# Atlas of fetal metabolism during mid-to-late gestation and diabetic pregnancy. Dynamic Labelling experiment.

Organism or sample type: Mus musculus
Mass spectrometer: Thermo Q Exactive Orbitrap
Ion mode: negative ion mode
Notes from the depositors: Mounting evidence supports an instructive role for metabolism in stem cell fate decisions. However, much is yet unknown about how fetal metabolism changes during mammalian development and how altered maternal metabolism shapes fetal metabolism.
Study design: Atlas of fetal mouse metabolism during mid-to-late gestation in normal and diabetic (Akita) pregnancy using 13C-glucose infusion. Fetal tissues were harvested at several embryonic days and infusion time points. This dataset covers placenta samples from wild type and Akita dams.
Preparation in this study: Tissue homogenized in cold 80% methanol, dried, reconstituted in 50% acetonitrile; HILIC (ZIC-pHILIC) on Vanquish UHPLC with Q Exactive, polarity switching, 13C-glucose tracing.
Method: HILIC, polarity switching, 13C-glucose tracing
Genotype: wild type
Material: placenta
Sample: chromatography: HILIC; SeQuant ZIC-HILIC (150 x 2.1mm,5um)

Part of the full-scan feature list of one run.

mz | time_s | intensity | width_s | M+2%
95.0237 | 1377 | 2.7e4 | 105 | -
547.9538 | 1377 | 2.4e4 | 316 | -
139.0499 | 1377 | 2.1e4 | 72 | -
483.9460 | 1377 | 2.1e4 | 16 | -
152.0452 | 1377 | 2.1e4 | 82 | -
123.0186 | 1377 | 2.1e4 | 78 | -
150.0296 | 1377 | 2.0e4 | 56 | -
97.0394 | 1377 | 2.0e4 | 88 | -
138.0295 | 1377 | 2.0e4 | 65 | -
234.9322 | 1377 | 1.9e4 | 374 | -
250.0360 | 1377 | 1.6e4 | 111 | -
178.0610 | 1377 | 1.6e4 | 36 | -
151.0500 | 1377 | 1.6e4 | 111 | -
100.0027 | 1377 | 1.3e4 | 262 | -
120.0190 | 1377 | 1.2e4 | 62 | -
127.0136 | 1377 | 1.1e4 | 176 | -
210.0787 | 1377 | 9.9e3 | 59 | -
281.2480 | 1380 | 1.6e5 | 16 | -
207.1381 | 1380 | 1.4e5 | 16 | -
173.9563 | 1380 | 1.2e5 | 23 | -
328.1676 | 1380 | 1.1e5 | 10 | -
339.1988 | 1380 | 1.1e5 | 16 | -
253.1439 | 1380 | 8.2e4 | 13 | -
155.9456 | 1380 | 7.7e4 | 19 | -
473.2812 | 1380 | 7.6e4 | 13 | -
174.9535 | 1380 | 7.1e4 | 23 | -
269.2480 | 1380 | 6.0e4 | 16 | -
234.1492 | 1380 | 5.4e4 | 13 | -
194.9388 | 1380 | 5.3e4 | 29 | -
281.1500 | 1380 | 4.8e4 | 16 | -
193.1587 | 1380 | 4.7e4 | 13 | -
156.9429 | 1380 | 4.6e4 | 23 | -
233.9234 | 1380 | 3.8e4 | 23 | -
121.0393 | 1380 | 3.6e4 | 78 | -
151.0751 | 1380 | 2.8e4 | 23 | -
260.9286 | 1380 | 2.6e4 | 26 | -
234.9206 | 1380 | 2.5e4 | 16 | -
507.9613 | 1380 | 1.9e4 | 209 | -
525.9711 | 1380 | 1.7e4 | 246 | -
395.0892 | 1380 | 1.5e4 | 23 | -
